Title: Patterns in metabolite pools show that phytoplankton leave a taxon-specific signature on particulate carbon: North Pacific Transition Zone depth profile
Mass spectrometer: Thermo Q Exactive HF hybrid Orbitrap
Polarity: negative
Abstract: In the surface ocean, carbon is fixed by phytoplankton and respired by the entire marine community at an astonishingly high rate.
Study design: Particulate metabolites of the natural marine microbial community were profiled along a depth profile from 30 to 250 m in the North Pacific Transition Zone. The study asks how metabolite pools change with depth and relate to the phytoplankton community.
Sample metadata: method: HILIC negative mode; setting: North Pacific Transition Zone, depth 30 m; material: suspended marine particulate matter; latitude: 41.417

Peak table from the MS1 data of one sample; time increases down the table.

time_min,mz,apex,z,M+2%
4.15,151.039,8.2e4,-,-
4.16,61.010,2.1e5,-,-
4.18,226.054,1.0e5,-,-
4.21,79.956,1.3e5,-,-
4.23,171.066,1.5e5,-,-
4.23,80.011,1.1e5,-,-
4.24,61.010,2.1e5,-,-
4.24,284.268,1.8e5,-,-
4.24,256.086,1.4e5,-,-
4.26,110.975,6.3e5,-,-
4.26,109.040,5.2e5,-,-
4.26,86.024,2.6e5,-,-
4.26,154.087,1.9e5,-,-
4.26,102.055,1.6e5,-,-
4.27,261.097,3.0e5,-,-
4.27,160.911,1.9e5,-,-
4.27,138.019,1.5e5,-,-
4.27,104.042,8.4e4,-,-
4.29,288.157,1.8e5,-,-
4.30,122.024,3.7e5,-,-
4.32,61.998,2.5e5,-,-
4.32,64.000,1.8e5,-,-
4.32,112.998,1.3e5,-,-
4.32,124.051,1.1e5,-,-
4.32,116.906,8.5e4,-,-
4.33,123.055,1.6e5,-,-
4.35,82.953,1.9e5,-,-
4.35,91.039,1.5e5,-,-
4.36,186.007,1.9e5,-,-
4.36,168.059,1.0e5,-,-
4.38,82.029,1.9e5,-,-
4.38,100.039,1.5e5,-,-
4.42,60.957,3.5e5,-,-
4.42,60.979,1.7e5,-,-
4.45,84.008,4.0e5,-,-
4.45,256.086,1.6e5,-,-
4.45,477.178,1.3e5,-,-
4.45,251.104,1.1e5,-,-
4.45,167.054,1.1e5,-,-
4.47,132.056,4.5e5,-,-
4.47,145.051,2.8e5,-,-
4.47,227.572,2.1e5,-,-
4.47,171.066,2.0e5,-,-
4.50,139.032,3.2e5,-,-
4.50,135.050,1.9e5,-,-
4.50,238.109,1.9e5,-,-
4.51,266.090,2.7e5,-,-
4.51,143.071,1.4e5,-,-
4.53,80.916,1.7e5,-,-
4.54,87.008,4.4e5,-,-
4.54,95.979,1.2e5,-,-
4.56,60.948,4.3e5,-,-
4.56,227.570,2.4e5,-,-
4.59,112.985,1.2e5,-,-
4.60,139.006,2.8e5,-,-
4.60,157.050,1.8e5,-,-
4.62,61.017,5.2e5,-,-
4.62,152.038,4.4e5,-,-
4.62,217.119,3.7e5,-,-
4.62,61.027,3.5e5,-,-
4.62,60.974,2.0e5,-,-
4.62,91.029,1.7e5,-,-
4.62,64.000,1.4e5,-,-
4.62,152.035,7.9e4,-,-
4.63,61.009,1.6e5,-,-
4.68,143.034,2.1e5,-,-
4.70,80.916,1.5e5,-,-
4.70,100.039,1.4e5,-,-
4.70,168.059,1.2e5,-,-
4.70,210.077,1.0e5,-,-
4.70,103.998,6.9e4,-,-
4.74,227.202,1.7e5,-,-
4.76,93.000,2.9e5,-,-
4.76,227.567,2.0e5,-,-
4.76,60.974,1.9e5,-,-
4.76,570.648,1.1e5,-,-
4.77,61.005,2.1e5,-,-
4.79,91.029,4.2e5,-,-
4.79,132.056,2.1e5,-,-
4.79,91.039,1.4e5,-,-
4.79,95.979,1.3e5,-,-
4.80,60.979,2.3e5,-,-
4.83,61.027,3.7e5,-,-
4.83,64.000,1.4e5,-,-
4.83,173.045,9.3e4,-,-
4.86,61.009,1.9e5,-,-
4.86,111.019,1.1e5,-,-
4.88,109.040,3.6e5,-,-
4.88,115.039,3.2e5,-,-
4.88,145.051,1.4e5,-,-
4.89,213.073,1.2e5,-,-
4.91,284.268,1.6e5,-,-
4.91,171.066,1.5e5,-,-
4.91,199.170,1.4e5,-,-
4.92,61.017,5.6e5,-,-
4.92,377.143,3.2e5,-,-
4.92,98.966,2.0e5,-,-
4.92,226.054,1.1e5,-,-
4.94,151.039,1.1e5,-,-
4.94,143.071,1.0e5,-,-
4.97,295.104,2.2e5,-,-
4.98,61.027,3.3e5,-,-
4.98,129.091,1.7e5,-,-
4.98,102.055,8.9e4,-,-
5.00,60.978,2.3e5,-,-
5.03,60.974,2.1e5,-,-
5.03,112.985,1.2e5,-,-
5.03,173.045,1.2e5,-,-
5.03,182.997,1.1e5,-,-
5.04,160.911,1.4e5,-,-
5.04,167.054,1.1e5,-,-
5.06,76.969,1.6e5,-,-
5.06,199.170,1.4e5,-,-
5.09,123.901,5.0e5,-,-
5.09,288.157,1.7e5,-,-
5.09,194.868,1.4e5,-,-
5.09,250.037,1.1e5,-,-
5.12,60.957,4.0e5,-,-
5.12,125.899,2.1e5,-,-
5.12,357.062,2.1e5,-,-
5.12,346.873,1.6e5,-,-
5.14,216.830,1.4e5,-,-
5.15,109.040,6.5e5,-,-
5.15,107.035,6.2e5,-,-
5.15,86.024,2.4e5,-,-
5.15,61.009,2.0e5,-,-
5.15,136.051,1.9e5,-,-
5.17,132.056,3.5e5,-,-
5.17,124.051,1.6e5,-,-
5.17,102.055,1.4e5,-,-
5.18,226.801,2.5e5,-,-
5.20,292.802,3.4e5,-,-
5.20,527.741,3.0e5,-,-
5.21,395.702,5.2e5,-,-
5.21,405.673,2.1e5,-,-
5.21,132.929,1.7e5,-,-
5.21,80.916,1.3e5,-,-
5.23,393.704,3.7e5,-,-
5.23,61.002,3.3e5,-,-
5.23,440.807,3.3e5,-,-
5.23,529.739,2.1e5,-,-
5.23,88.003,1.5e5,-,-
5.24,308.768,3.9e5,-,-
5.24,224.804,3.6e5,-,-
5.24,207.865,3.3e5,-,-
5.24,397.700,2.5e5,-,-
5.24,360.715,2.2e5,-,-
5.24,101.023,1.9e5,-,-
5.24,407.671,1.8e5,-,-
5.24,213.073,1.2e5,-,-
5.24,484.636,1.2e5,-,-
5.26,130.930,3.6e5,-,-
5.26,362.715,2.8e5,-,-
5.26,296.799,2.3e5,-,-
5.26,61.998,2.1e5,-,-
5.26,60.974,1.9e5,-,-
5.27,294.800,4.1e5,-,-
5.27,115.939,2.4e5,-,-
5.27,60.974,2.0e5,-,-
5.29,82.040,4.9e5,-,-
5.29,91.029,4.7e5,-,-
5.29,82.029,3.3e5,-,-
5.29,68.013,2.9e5,-,-
5.29,227.568,2.4e5,-,-
5.30,138.019,1.4e5,-,-
5.32,120.056,2.0e5,-,-
5.32,81.045,2.0e5,-,-
5.32,171.066,1.8e5,-,-
5.32,251.823,1.5e5,-,-
5.32,98.024,1.4e5,-,-
5.35,146.965,2.2e5,-,-
5.36,426.839,5.6e5,-,-
5.36,428.838,4.8e5,-,-
5.36,72.016,3.1e5,-,-
5.38,273.077,2.3e5,-,-
5.38,303.766,1.8e5,-,-
5.38,196.867,1.6e5,-,-
5.39,60.957,3.0e5,-,-
5.39,107.933,1.1e5,-,-
5.41,214.833,5.0e5,-,-
5.41,194.868,2.0e5,-,-
5.41,430.836,1.3e5,-,-
5.41,338.910,1.3e5,-,-
5.42,212.835,4.9e5,-,-
5.42,63.991,2.6e5,-,-
5.42,216.830,2.3e5,-,-
5.42,437.803,1.6e5,-,-
5.42,151.039,1.4e5,-,-
5.44,152.038,1.3e5,-,-
5.45,95.979,1.4e5,-,-
5.45,117.018,9.3e4,-,-
5.47,60.974,2.4e5,-,-
5.47,61.009,1.5e5,-,-
5.47,199.170,1.3e5,-,-
5.47,143.071,9.4e4,-,-
5.50,78.918,1.1e5,-,-
5.53,91.039,5.5e5,-,-
5.53,61.027,3.2e5,-,-
5.53,306.058,1.2e5,-,-
5.54,64.000,1.5e5,-,-
